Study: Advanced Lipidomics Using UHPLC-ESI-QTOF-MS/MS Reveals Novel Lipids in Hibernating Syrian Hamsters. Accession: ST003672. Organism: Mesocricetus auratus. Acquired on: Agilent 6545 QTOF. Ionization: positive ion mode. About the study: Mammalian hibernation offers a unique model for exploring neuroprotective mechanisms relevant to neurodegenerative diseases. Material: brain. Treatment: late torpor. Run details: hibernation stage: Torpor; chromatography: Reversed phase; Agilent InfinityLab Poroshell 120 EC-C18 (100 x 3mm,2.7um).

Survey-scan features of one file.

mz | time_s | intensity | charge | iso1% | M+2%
893.528 | 551 | 7.1e2 | 1 | 87 | -
891.532 | 551 | 7.0e2 | 2 | 75 | -
132.102 | 551 | 4.8e2 | - | - | -
814.510 | 552 | 3.5e3 | 1 | 49 | 37
1484.104 | 552 | 3.2e3 | 1 | 80 | 39
902.510 | 552 | 2.4e3 | 1 | 63 | -
796.542 | 552 | 2.1e3 | 1 | 63 | -
936.552 | 552 | 1.5e3 | 1 | 52 | -
1506.084 | 552 | 9.5e2 | 1 | 84 | 53
923.528 | 552 | 8.0e2 | - | - | -
1528.066 | 552 | 7.1e2 | 1 | 106 | 62
1052.499 | 552 | 6.7e2 | - | - | -
465.388 | 552 | 5.7e2 | - | - | -
944.499 | 553 | 2.9e3 | 1 | 56 | 23
770.613 | 553 | 2.0e3 | 1 | 44 | -
745.563 | 553 | 1.3e3 | 2 | 94 | -
964.492 | 553 | 5.4e2 | - | - | -
1026.508 | 553 | 5.3e2 | - | - | -
985.503 | 553 | 4.9e2 | 1 | 99 | -
828.668 | 554 | 1.3e3 | 1 | 58 | -
877.513 | 554 | 8.9e2 | - | - | -
361.223 | 554 | 6.5e2 | - | - | -
400.291 | 554 | 5.5e2 | - | - | -
958.518 | 554 | 4.5e2 | - | - | -
863.554 | 555 | 1.9e3 | - | - | -
689.557 | 555 | 6.3e2 | - | - | -
586.452 | 555 | 5.7e2 | - | - | -
974.511 | 555 | 5.4e2 | - | - | -
178.128 | 556 | 8.6e2 | - | - | -
982.458 | 556 | 7.0e2 | - | - | -
836.498 | 556 | 5.7e2 | - | - | -
190.125 | 556 | 4.9e2 | - | - | -
149.100 | 556 | 4.8e2 | - | - | -
868.742 | 557 | 6.5e2 | - | - | -
285.335 | 557 | 6.5e2 | - | - | -
444.308 | 557 | 6.4e2 | - | - | -
885.541 | 557 | 6.3e2 | - | - | -
252.159 | 557 | 6.2e2 | - | - | -
862.556 | 558 | 2.2e3 | - | - | -
430.292 | 559 | 6.6e2 | - | - | -
763.543 | 559 | 6.3e2 | - | - | -
164.923 | 559 | 5.9e2 | - | - | -
764.538 | 559 | 5.6e2 | - | - | -
230.957 | 559 | 5.3e2 | - | - | -
531.452 | 559 | 4.5e2 | - | - | -
748.526 | 560 | 9.1e2 | 1 | 55 | -
178.125 | 560 | 8.7e2 | - | - | -
778.610 | 560 | 8.4e2 | 1 | 59 | -
410.324 | 560 | 8.0e2 | - | - | -
188.968 | 560 | 7.1e2 | - | - | -
832.585 | 561 | 1.6e3 | 1 | 61 | -
842.579 | 561 | 1.5e3 | 1 | 27 | -
884.537 | 561 | 1.1e3 | - | - | -
169.134 | 561 | 5.7e2 | - | - | -
538.519 | 561 | 5.2e2 | - | - | -
479.405 | 561 | 4.9e2 | - | - | -
1484.137 | 561 | 4.6e2 | - | - | -
906.523 | 562 | 7.3e2 | - | - | -
131.162 | 562 | 7.1e2 | - | - | -
148.954 | 562 | 5.8e2 | - | - | -
539.517 | 562 | 5.2e2 | - | - | -
770.062 | 563 | 1.4e3 | - | - | -
938.585 | 563 | 8.4e2 | 1 | 51 | -
396.308 | 563 | 7.1e2 | - | - | -
616.465 | 563 | 4.7e2 | - | - | -
279.160 | 564 | 4.8e2 | - | - | -
602.490 | 565 | 2.1e3 | 1 | 52 | -
835.528 | 565 | 1.9e3 | - | - | -
1494.145 | 565 | 1.7e3 | 1 | 92 | 42
872.554 | 565 | 8.8e2 | 1 | 78 | -
918.043 | 565 | 6.6e2 | - | - | -
252.124 | 565 | 5.8e2 | - | - | -
273.185 | 565 | 5.3e2 | - | - | -
1510.160 | 566 | 3.2e3 | 1 | 98 | 45
566.319 | 566 | 1.7e3 | 1 | 34 | -
1594.176 | 566 | 1.3e3 | 1 | 111 | 74
742.538 | 566 | 1.1e3 | 1 | 50 | -
963.570 | 566 | 8.3e2 | 1 | 75 | -
501.387 | 566 | 5.2e2 | - | - | -
1055.494 | 566 | 4.8e2 | - | - | -
1028.479 | 566 | 4.7e2 | - | - | -
1346.094 | 567 | 9.7e2 | 1 | 87 | -
898.038 | 567 | 6.5e2 | - | - | -
1044.566 | 567 | 5.3e2 | - | - | -
941.553 | 567 | 5.1e2 | - | - | -
1028.574 | 567 | 4.9e2 | - | - | -
1053.516 | 567 | 4.6e2 | - | - | -
692.522 | 568 | 1.8e3 | 1 | 49 | -
929.529 | 568 | 1.5e3 | 1 | 66 | -
848.611 | 568 | 1.2e3 | 1 | 50 | -
843.530 | 568 | 7.6e2 | 1 | 63 | -
904.554 | 568 | 7.0e2 | - | - | -
913.513 | 568 | 6.1e2 | - | - | -
101.060 | 568 | 5.7e2 | - | - | -
919.034 | 568 | 5.7e2 | - | - | -
364.343 | 568 | 5.2e2 | - | - | -
1256.334 | 568 | 5.2e2 | 2 | 114 | -
905.540 | 568 | 5.2e2 | - | - | -
972.559 | 568 | 5.0e2 | - | - | -
824.556 | 569 | 3.8e3 | 1 | 47 | -
840.526 | 569 | 3.8e3 | - | - | -
876.541 | 569 | 2.4e3 | 2 | 102 | -
889.566 | 569 | 2.1e3 | - | - | -
946.572 | 569 | 1.6e3 | 1 | 67 | -
918.541 | 569 | 1.5e3 | - | - | -
877.664 | 569 | 1.4e3 | 1 | 54 | -
1162.355 | 569 | 1.2e3 | 2 | 157 | -
880.546 | 569 | 1.0e3 | - | - | -
626.340 | 569 | 8.3e2 | - | - | -
1078.509 | 569 | 8.3e2 | - | - | -
922.529 | 569 | 7.5e2 | - | - | -
949.545 | 569 | 7.5e2 | - | - | -
1572.115 | 569 | 6.5e2 | - | - | -
883.521 | 569 | 6.5e2 | - | - | -
605.549 | 569 | 6.5e2 | - | - | -
1199.329 | 569 | 6.0e2 | 2 | 116 | -
834.523 | 570 | 3.2e3 | - | - | -
822.561 | 570 | 2.6e3 | 1 | 56 | -
771.575 | 570 | 1.4e3 | 2 | 85 | -
803.562 | 570 | 1.1e3 | 2 | 148 | -
906.536 | 570 | 8.0e2 | 1 | 76 | 72
971.017 | 570 | 8.0e2 | - | - | -
1528.128 | 570 | 7.7e2 | 1 | 77 | -
917.543 | 570 | 6.9e2 | - | - | -
931.041 | 570 | 6.6e2 | - | - | -
1012.507 | 570 | 6.3e2 | 1 | 85 | -
970.514 | 571 | 3.3e3 | 1 | 52 | 20
928.526 | 571 | 2.8e3 | - | - | -
962.566 | 571 | 1.3e3 | - | - | -
1550.133 | 571 | 9.4e2 | 1 | 99 | -
886.548 | 571 | 9.3e2 | - | - | -
754.615 | 571 | 7.0e2 | - | - | -
775.546 | 571 | 6.4e2 | - | - | -
882.592 | 571 | 5.6e2 | - | - | -
939.516 | 571 | 5.5e2 | - | - | -
897.536 | 571 | 5.4e2 | - | - | -
268.998 | 571 | 4.5e2 | - | - | -
860.616 | 572 | 3.7e3 | 1 | 60 | 22
757.622 | 572 | 1.9e3 | 1 | 50 | -
918.669 | 572 | 1.4e3 | 1 | 56 | -
826.605 | 572 | 1.3e3 | 1 | 55 | -
728.550 | 572 | 6.9e2 | - | - | -
752.559 | 573 | 1.7e3 | - | - | -
990.504 | 573 | 5.8e2 | 1 | 94 | -
856.504 | 574 | 1.7e3 | 1 | 51 | -
749.534 | 574 | 7.7e2 | - | - | -
171.156 | 574 | 5.8e2 | - | - | -
607.392 | 574 | 5.4e2 | - | - | -
681.483 | 575 | 2.4e3 | 1 | 36 | -
938.511 | 575 | 1.0e3 | - | - | -
701.410 | 576 | 1.8e3 | 1 | 52 | -
708.511 | 576 | 1.4e3 | 1 | 50 | -
817.576 | 576 | 1.3e3 | - | - | -
1552.128 | 577 | 2.0e3 | 1 | 99 | 51
759.523 | 577 | 1.1e3 | - | - | -
737.539 | 578 | 3.1e3 | 1 | 51 | 18
763.546 | 578 | 1.9e3 | - | - | -
804.621 | 578 | 1.0e3 | 1 | 55 | -
821.597 | 578 | 7.7e2 | - | - | -
789.561 | 578 | 6.2e2 | - | - | -
465.388 | 578 | 5.4e2 | - | - | -
787.554 | 579 | 2.2e3 | - | - | -
178.126 | 579 | 8.7e2 | - | - | -
810.044 | 579 | 8.1e2 | - | - | -
784.524 | 579 | 8.1e2 | - | - | -
785.528 | 579 | 6.6e2 | - | - | -
1575.112 | 579 | 4.9e2 | - | - | -
894.476 | 580 | 9.4e2 | - | - | -
813.674 | 580 | 9.0e2 | - | - | -
383.270 | 580 | 8.0e2 | - | - | -
208.133 | 580 | 7.7e2 | - | - | -
1596.092 | 580 | 7.7e2 | 1 | 89 | -
585.444 | 580 | 6.5e2 | - | - | -
1106.468 | 580 | 6.1e2 | - | - | -
1032.510 | 580 | 6.1e2 | - | - | -
1000.522 | 580 | 5.3e2 | - | - | -
1017.518 | 580 | 5.1e2 | - | - | -
457.410 | 580 | 5.1e2 | - | - | -
1584.097 | 581 | 3.2e3 | 1 | 98 | 55
1606.079 | 581 | 1.5e3 | 1 | 97 | 40
944.514 | 581 | 1.5e3 | 1 | 57 | -
1628.062 | 581 | 1.2e3 | 1 | 98 | 53
784.655 | 581 | 9.4e2 | - | - | -
570.545 | 581 | 8.5e2 | - | - | -
727.582 | 581 | 7.1e2 | - | - | -
272.259 | 581 | 7.0e2 | - | - | -
501.385 | 581 | 6.3e2 | - | - | -
1003.497 | 581 | 6.1e2 | - | - | -
338.255 | 581 | 5.6e2 | - | - | -
449.395 | 581 | 5.0e2 | - | - | -
616.465 | 581 | 4.9e2 | - | - | -
878.506 | 582 | 2.7e3 | 1 | 46 | 21
1024.464 | 582 | 2.6e3 | 1 | 63 | -
415.274 | 582 | 2.1e3 | 1 | 36 | -
876.510 | 582 | 1.5e3 | 1 | 61 | -
1650.044 | 582 | 1.4e3 | 1 | 93 | 56
934.508 | 582 | 1.2e3 | 1 | 53 | -
852.492 | 582 | 1.0e3 | - | - | -
801.567 | 582 | 8.7e2 | - | - | -
729.527 | 582 | 6.5e2 | - | - | -
1243.283 | 582 | 6.1e2 | 2 | 128 | -
1006.583 | 582 | 6.1e2 | - | - | -
958.511 | 582 | 6.1e2 | - | - | -
459.321 | 582 | 5.6e2 | - | - | -
830.509 | 583 | 2.1e3 | 1 | 50 | 23
741.598 | 583 | 1.5e3 | 1 | 57 | -
921.495 | 583 | 1.3e3 | - | - | -
1016.517 | 583 | 8.0e2 | - | - | -
806.636 | 583 | 8.0e2 | - | - | -
895.477 | 583 | 6.5e2 | - | - | -
175.119 | 583 | 5.7e2 | - | - | -
893.560 | 583 | 4.8e2 | - | - | -
437.352 | 584 | 2.9e3 | - | - | -
924.580 | 584 | 2.2e3 | 1 | 54 | -
651.534 | 584 | 8.3e2 | - | - | -
515.347 | 584 | 7.6e2 | - | - | -
888.621 | 584 | 6.6e2 | - | - | -
457.287 | 584 | 6.3e2 | - | - | -
714.582 | 584 | 5.0e2 | - | - | -
956.471 | 584 | 4.7e2 | - | - | -
396.308 | 585 | 2.0e3 | - | - | -
711.538 | 585 | 7.1e2 | - | - | -
428.376 | 585 | 6.9e2 | - | - | -
400.344 | 585 | 6.3e2 | - | - | -
864.624 | 585 | 5.9e2 | - | - | -
300.290 | 585 | 5.4e2 | - | - | -
974.507 | 585 | 4.8e2 | - | - | -
334.223 | 585 | 4.8e2 | - | - | -
586.464 | 585 | 4.5e2 | - | - | -
598.587 | 586 | 2.6e3 | 1 | 44 | -
1032.599 | 586 | 8.6e2 | - | - | -
605.455 | 586 | 8.1e2 | - | - | -
471.323 | 586 | 7.4e2 | - | - | -
397.304 | 586 | 6.8e2 | - | - | -
427.388 | 586 | 6.5e2 | - | - | -
1510.082 | 586 | 6.4e2 | 1 | 97 | -
251.186 | 586 | 6.1e2 | - | - | -
355.368 | 586 | 6.0e2 | - | - | -
522.597 | 586 | 5.9e2 | - | - | -
926.786 | 586 | 5.6e2 | - | - | -
700.565 | 586 | 4.8e2 | - | - | -
950.596 | 587 | 3.6e3 | 1 | 52 | 20
429.376 | 587 | 9.4e2 | - | - | -
204.124 | 587 | 6.0e2 | - | - | -
440.358 | 587 | 5.7e2 | - | - | -
566.426 | 587 | 5.5e2 | - | - | -
382.281 | 587 | 5.1e2 | - | - | -
812.671 | 588 | 1.7e3 | - | - | -
817.574 | 588 | 1.5e3 | - | - | -
540.533 | 588 | 9.0e2 | - | - | -
178.133 | 588 | 7.1e2 | - | - | -
344.299 | 588 | 5.1e2 | - | - | -
733.596 | 588 | 4.8e2 | - | - | -
844.504 | 589 | 1.0e3 | 1 | 66 | -
169.133 | 589 | 9.6e2 | - | - | -
950.448 | 589 | 6.7e2 | 1 | 66 | -
122.054 | 589 | 5.5e2 | - | - | -
890.584 | 590 | 7.9e2 | - | - | -
870.500 | 590 | 5.8e2 | - | - | -
319.284 | 591 | 5.3e2 | - | - | -
818.570 | 592 | 2.9e3 | 1 | 51 | -
178.123 | 592 | 8.8e2 | - | - | -
804.490 | 592 | 6.7e2 | - | - | -
279.159 | 592 | 4.5e2 | - | - | -
914.584 | 593 | 8.0e2 | 1 | 64 | -
689.525 | 593 | 6.4e2 | - | - | -
479.405 | 593 | 4.9e2 | - | - | -
240.153 | 593 | 4.8e2 | - | - | -
839.556 | 594 | 7.8e2 | - | - | -
157.140 | 594 | 6.3e2 | - | - | -
252.123 | 594 | 6.1e2 | - | - | -
238.144 | 594 | 5.4e2 | - | - | -
358.368 | 594 | 5.2e2 | - | - | -
750.543 | 596 | 2.9e3 | 1 | 47 | -
241.040 | 596 | 5.6e2 | - | - | -
228.194 | 596 | 5.1e2 | - | - | -
466.369 | 596 | 4.5e2 | - | - | -
616.462 | 596 | 4.5e2 | - | - | -
780.596 | 597 | 2.3e3 | 1 | 57 | -
258.181 | 597 | 6.9e2 | - | - | -
772.525 | 597 | 6.8e2 | - | - | -
133.086 | 597 | 6.2e2 | - | - | -
206.913 | 597 | 5.9e2 | - | - | -
745.619 | 597 | 5.0e2 | - | - | -
758.614 | 598 | 1.7e3 | 1 | 45 | -
740.604 | 598 | 1.2e3 | - | - | -
210.113 | 598 | 7.5e2 | - | - | -
748.526 | 598 | 7.2e2 | 1 | 58 | -
186.995 | 598 | 5.0e2 | - | - | -
320.295 | 598 | 4.8e2 | - | - | -
337.146 | 598 | 4.7e2 | - | - | -
726.543 | 599 | 3.0e3 | 1 | 53 | 17
539.514 | 599 | 5.9e2 | - | - | -
210.196 | 599 | 5.8e2 | - | - | -
537.535 | 600 | 1.4e3 | 1 | 46 | -
178.127 | 600 | 8.0e2 | - | - | -
242.977 | 600 | 5.9e2 | - | - | -
186.912 | 600 | 4.5e2 | - | - | -
550.628 | 601 | 3.8e3 | 1 | 40 | -
300.290 | 601 | 4.7e2 | - | - | -
755.607 | 602 | 3.0e3 | 1 | 49 | -
553.370 | 603 | 1.1e3 | - | - | -
232.931 | 603 | 4.5e2 | - | - | -
870.520 | 604 | 1.3e3 | 1 | 51 | -
830.505 | 604 | 8.5e2 | 1 | 46 | -
126.126 | 604 | 5.9e2 | - | - | -
202.963 | 604 | 5.8e2 | - | - | -
413.266 | 604 | 5.4e2 | - | - | -
517.416 | 605 | 1.2e3 | 1 | 35 | -
762.643 | 605 | 7.2e2 | - | - | -
252.159 | 605 | 6.3e2 | - | - | -
192.138 | 605 | 5.7e2 | - | - | -
538.398 | 606 | 3.8e3 | 1 | 35 | -
976.463 | 606 | 9.7e2 | 1 | 53 | -
357.147 | 606 | 5.9e2 | - | - | -
103.956 | 606 | 5.6e2 | - | - | -
226.988 | 606 | 5.2e2 | - | - | -
211.143 | 606 | 5.0e2 | - | - | -
273.185 | 606 | 5.0e2 | - | - | -
682.633 | 607 | 7.3e2 | - | - | -
190.125 | 607 | 6.1e2 | - | - | -
684.202 | 608 | 1.4e3 | - | - | -
739.547 | 608 | 1.2e3 | 1 | 38 | -
685.203 | 608 | 1.0e3 | - | - | -
686.201 | 608 | 8.4e2 | - | - | -
465.332 | 608 | 4.9e2 | - | - | -
554.373 | 608 | 4.8e2 | - | - | -
228.984 | 608 | 4.7e2 | - | - | -
773.625 | 609 | 1.6e3 | - | - | -
778.651 | 609 | 9.7e2 | - | - | -
1512.097 | 609 | 7.8e2 | 1 | 70 | -
129.110 | 609 | 6.1e2 | - | - | -
363.311 | 609 | 5.9e2 | - | - | -
934.513 | 609 | 5.6e2 | - | - | -
559.429 | 609 | 5.1e2 | - | - | -
854.506 | 610 | 2.3e3 | 1 | 61 | -
894.669 | 610 | 1.1e3 | 1 | 80 | -
714.543 | 610 | 8.3e2 | - | - | -
772.625 | 610 | 7.2e2 | - | - | -
534.524 | 610 | 7.1e2 | - | - | -
932.472 | 610 | 5.8e2 | - | - | -
371.228 | 610 | 5.8e2 | - | - | -
760.526 | 610 | 5.5e2 | - | - | -
950.506 | 610 | 5.0e2 | - | - | -
818.638 | 611 | 3.6e3 | 1 | 49 | 16
738.544 | 611 | 2.6e3 | - | - | -
806.644 | 611 | 1.5e3 | 1 | 57 | -
574.515 | 611 | 1.5e3 | 1 | 33 | -
552.535 | 611 | 1.4e3 | - | - | -
806.508 | 611 | 1.4e3 | 1 | 43 | -
794.611 | 611 | 1.2e3 | 1 | 62 | -
792.620 | 611 | 1.1e3 | 1 | 61 | -
1558.081 | 611 | 9.4e2 | 1 | 69 | -
870.477 | 611 | 9.2e2 | 1 | 40 | 41
770.630 | 611 | 8.0e2 | - | - | -
1082.467 | 611 | 7.9e2 | 1 | 65 | -
1602.046 | 611 | 7.4e2 | 1 | 78 | -
870.667 | 611 | 6.8e2 | - | - | -
628.537 | 611 | 6.3e2 | - | - | -
976.522 | 611 | 5.9e2 | - | - | -
175.119 | 611 | 4.8e2 | - | - | -
909.590 | 611 | 4.6e2 | - | - | -
457.320 | 612 | 3.6e3 | - | - | -
1000.464 | 612 | 2.5e3 | 1 | 57 | 21
1536.098 | 612 | 2.1e3 | 1 | 87 | 47
777.648 | 612 | 1.9e3 | - | - | -
599.461 | 612 | 1.5e3 | - | - | -
897.496 | 612 | 1.2e3 | 1 | 71 | -
1580.060 | 612 | 6.9e2 | 1 | 78 | -
501.384 | 612 | 6.0e2 | - | - | -
471.322 | 612 | 5.8e2 | - | - | -
766.655 | 612 | 5.8e2 | 1 | 69 | -
535.442 | 612 | 5.2e2 | - | - | -
830.683 | 612 | 5.1e2 | - | - | -
798.539 | 612 | 4.6e2 | - | - | -
894.520 | 613 | 3.8e3 | 1 | 56 | -
784.665 | 613 | 2.7e3 | 1 | 50 | 25
437.352 | 613 | 2.2e3 | - | - | -
415.274 | 613 | 1.4e3 | 1 | 31 | -
852.509 | 613 | 1.3e3 | 1 | 60 | -
228.178 | 613 | 9.2e2 | - | - | -
515.347 | 613 | 8.3e2 | - | - | -
627.533 | 613 | 7.4e2 | - | - | -
727.582 | 613 | 6.9e2 | - | - | -
992.519 | 613 | 6.8e2 | - | - | -
383.269 | 613 | 6.6e2 | - | - | -
652.411 | 613 | 5.8e2 | - | - | -
1008.512 | 613 | 5.2e2 | - | - | -
586.460 | 613 | 4.9e2 | - | - | -
521.337 | 613 | 4.8e2 | - | - | -
920.514 | 614 | 1.3e3 | 1 | 56 | -
910.509 | 614 | 1.0e3 | 1 | 68 | -
864.623 | 614 | 8.4e2 | 1 | 54 | -
828.496 | 614 | 6.8e2 | - | - | -
728.593 | 614 | 5.9e2 | - | - | -
1006.745 | 614 | 4.8e2 | - | - | -
101.060 | 614 | 4.7e2 | - | - | -
1016.603 | 615 | 1.1e3 | 1 | 63 | -
458.324 | 615 | 1.1e3 | 1 | 40 | -
648.628 | 615 | 4.8e2 | - | - | -
